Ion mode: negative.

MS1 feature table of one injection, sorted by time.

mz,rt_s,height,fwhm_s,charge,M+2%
536.060,274,2.4e1,2,-,-
183.014,274,2.1e1,6,-,-
778.242,275,1.6e1,5,-,-
729.226,275,1.4e1,6,-,-
103.919,275,7.2e0,5,-,-
753.221,276,2.9e1,4,-,-
794.041,277,7.3e0,4,-,-
431.088,277,3.9e1,4,-,-
1157.336,277,2.4e1,3,-,-
641.160,277,1.9e1,4,-,-
665.125,278,3.7e1,5,-,-
615.113,278,6.7e0,3,-,-
908.338,279,1.3e1,3,-,-
601.106,279,7.1e0,3,-,-
134.864,280,6.1e0,6,-,-
427.195,280,3.8e1,4,-,-
635.263,280,1.5e1,7,-,-
991.373,280,1.1e1,5,-,-
973.347,281,6.1e0,3,-,-
566.195,281,3.5e1,4,-,-
474.143,281,3.4e1,3,-,-
360.152,282,2.0e1,3,-,-
747.248,282,1.2e1,5,-,-
921.308,282,9.6e0,3,-,-
100.932,282,9.1e0,3,-,-
173.871,282,6.1e0,7,-,-
581.176,283,6.1e0,6,-,-
101.939,284,4.1e0,4,-,-
101.020,284,8.1e0,4,-,-
815.274,284,5.1e0,4,-,-
178.974,285,9.7e0,6,-,-
113.021,285,8.7e0,6,-,-
555.216,285,3.6e1,4,1,-
101.025,285,7.1e0,5,-,-
100.924,285,6.1e0,2,-,-
235.094,286,2.6e1,4,-,-
102.947,286,1.8e1,19,-,-
761.251,286,1.0e1,4,-,-
217.861,286,8.1e0,3,-,-
753.205,286,6.1e0,5,-,-
